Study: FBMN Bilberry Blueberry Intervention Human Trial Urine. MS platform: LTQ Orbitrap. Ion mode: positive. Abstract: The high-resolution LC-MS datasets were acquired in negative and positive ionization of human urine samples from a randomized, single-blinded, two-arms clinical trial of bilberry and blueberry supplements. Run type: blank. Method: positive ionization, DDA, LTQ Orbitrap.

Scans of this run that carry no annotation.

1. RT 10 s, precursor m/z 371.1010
Peak m/z = 361.7776 355.0691 348.9217 343.7061 343.1740 341.2946 341.2400 319.2682 262.7418 236.9165 193.2411 193.2114 193.1850 193.1602 193.1409 156.9684 143.0226 94.9555
RA = 5 100 10 5 14 41 6 8 10 5 12 5 11 11 9 8 16 5

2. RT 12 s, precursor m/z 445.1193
Peak m/z = 429.0885 359.0303 353.1675 348.9816 343.1933 341.4244 341.3167 341.2057 319.8583 319.3987 319.2948 262.7552 193.1991 193.1806 193.1645 193.1489 168.1628 143.0190
RA = 100 8 10 7 9 8 44 7 6 6 9 13 13 11 12 7 6 10

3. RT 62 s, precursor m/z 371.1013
Peak m/z = 355.0695 353.1632 351.0761 348.9348 343.1705 341.3121 319.3639 284.0698 262.7405 237.2711 193.2066 193.1676 193.1271 193.1084 168.1561 143.0179 94.9537
RA = 100 8 6 7 18 47 7 7 11 9 17 12 16 9 7 19 7

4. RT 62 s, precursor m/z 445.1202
Peak m/z = 429.0883 359.0287 353.1627 348.9232 343.1754 341.2755 341.2266 319.3481 262.7459 193.2421 193.2231 193.1970 193.1630 193.1447 193.1225 193.1006 168.1583 143.0173
RA = 100 9 8 7 12 40 8 7 12 8 7 14 12 7 15 10 9 19

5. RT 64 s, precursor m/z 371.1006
Peak m/z = 355.0699 353.2390 352.0313 343.1821 341.3079 319.3727 312.7635 262.7510 202.2459 193.2340 193.2117 193.1894 193.1675 193.1316 193.1132 193.0965 176.2175 120.1498
RA = 100 6 7 15 46 14 7 13 6 17 16 6 9 14 12 9 6 7

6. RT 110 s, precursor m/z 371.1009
Peak m/z = 355.0691 353.1677 343.1598 341.2870 319.2961 262.7311 193.2468 193.2031 193.1641 193.1439 193.1249 173.0529 143.0183
RA = 100 12 7 29 4 7 10 8 8 6 5 10 8

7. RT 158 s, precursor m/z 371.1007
Peak m/z = 355.0689 353.1653 348.9336 343.1814 341.3507 341.2968 341.2417 341.1828 193.2181 156.9615 143.0162
RA = 100 5 5 8 5 5 26 4 9 4 10

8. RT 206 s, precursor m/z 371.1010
Peak m/z = 355.0695 353.1643 343.1787 341.2776 319.7062 282.3175 262.7482 210.0974 193.2382 193.2173 156.9648 143.0168
RA = 100 5 9 28 5 4 7 4 7 7 4 13

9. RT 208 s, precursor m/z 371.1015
Peak m/z = 355.0697 348.9227 343.1591 341.3649 341.2576 319.7876 319.7246 262.7352 193.2334 143.0187 94.9532
RA = 100 5 6 6 28 4 5 7 6 7 4

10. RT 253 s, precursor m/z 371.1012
Peak m/z = 355.0694 353.1609 343.1699 341.2827 335.2315 319.7888 319.6979 319.6711 283.0587 279.0912 278.7440 262.7373 193.8535 166.0428 143.0151 102.9041 92.8665
RA = 100 6 12 38 5 6 5 6 5 5 5 11 5 5 14 5 4

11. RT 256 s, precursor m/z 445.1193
Peak m/z = 435.0064 429.0881 420.3666 383.8321 343.1656 341.3584 341.2513 341.0161 319.7449 319.3707 262.7347 252.2001 223.7392 193.2398 143.0122
RA = 5 100 5 8 9 6 33 11 5 4 12 4 5 9 11

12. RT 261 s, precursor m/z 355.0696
Peak m/z = 353.1402 348.9467 343.1643 341.2746 341.2345 285.0094 268.9778 266.9991 262.7362 193.2269 168.1507 156.9524 143.0081
RA = 8 8 16 49 9 100 21 39 14 8 10 8 15

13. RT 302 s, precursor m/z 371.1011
Peak m/z = 355.0695 353.1812 343.1772 341.2841 341.2328 319.7523 285.9601 282.3202 279.1628 262.7481 249.1276 209.9693 193.2482 170.9832 156.9713 148.1190 143.0259 94.9573
RA = 100 8 14 45 10 9 5 6 7 13 6 5 11 8 8 5 16 7

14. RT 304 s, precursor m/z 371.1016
Peak m/z = 355.0694 353.1898 343.1725 341.3686 341.2701 341.1626 319.7290 295.8756 282.0028 262.7411 247.9765 193.2483 193.2340 171.8941 168.1540 145.9946 143.0269 94.9578
RA = 100 8 15 7 43 7 9 5 6 13 5 11 8 6 6 5 14 5

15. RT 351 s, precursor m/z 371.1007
Peak m/z = 355.0692 353.1711 343.1614 341.2916 341.2520 319.7769 262.7324 240.0643 193.2460 168.1492 143.0208 114.9132
RA = 100 9 12 12 51 9 17 8 7 7 21 8

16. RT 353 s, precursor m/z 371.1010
Peak m/z = 359.3434 355.0691 353.1432 343.1694 341.3274 341.2772 341.1182 319.7007 309.7044 283.7800 262.7418 193.7682 173.0411 168.1539 143.0084
RA = 7 100 25 13 10 50 8 10 7 7 16 7 18 10 11

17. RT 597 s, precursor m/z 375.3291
Peak m/z = 343.1667 341.3545 341.2455 319.8614 313.2370 262.7339 211.2057 143.0220
RA = 6 21 4 4 100 6 25 6

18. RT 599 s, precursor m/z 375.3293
Peak m/z = 343.1758 341.3234 313.2368 262.7428 211.2055 143.0262
RA = 6 20 100 5 19 7

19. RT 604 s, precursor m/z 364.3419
Peak m/z = 358.1236 354.2868 348.9429 347.3149 343.1732 341.4008 341.2905 329.3358 319.7523 319.6699 262.7426 221.8933 193.2195 170.9797 143.0181 115.1328 92.9274
RA = 6 6 8 100 11 8 44 5 6 7 8 5 5 7 14 5 5

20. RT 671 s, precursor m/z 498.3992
Peak m/z = 481.3727 474.9334 467.1086 467.0226 348.9281 343.1841 341.3557 319.7761 319.6629 262.7513 143.0246
RA = 100 6 14 4 5 6 23 6 5 6 8

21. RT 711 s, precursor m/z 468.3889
Peak m/z = 451.3622 348.9365 343.1758 341.4173 341.3638 262.7459 143.0244
RA = 100 5 10 5 27 10 10

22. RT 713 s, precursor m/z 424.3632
Peak m/z = 407.3360 348.9321 343.1779 341.3685 319.6865 262.7484 143.0203
RA = 100 5 7 22 5 7 7

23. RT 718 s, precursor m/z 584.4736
Peak m/z = 572.0543 567.4453 474.9442 474.2122 467.0878 369.2254 348.9373 343.1648 341.3595 319.8054 319.7521 283.8590 279.3382 262.7389 203.2405 193.2407 173.0458 166.9960
RA = 31 100 10 6 28 6 11 23 49 11 9 6 6 16 6 7 7 7

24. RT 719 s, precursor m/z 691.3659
Peak m/z = 683.9023 672.6138 572.4188 572.0906 572.0054 571.4177 570.3434 474.9325 467.0930 428.7576 353.1263 343.1727 341.3307 336.7648 319.8242 319.6569 262.7379 238.0269
RA = 12 33 15 16 22 100 7 11 30 7 8 15 47 6 8 9 14 7
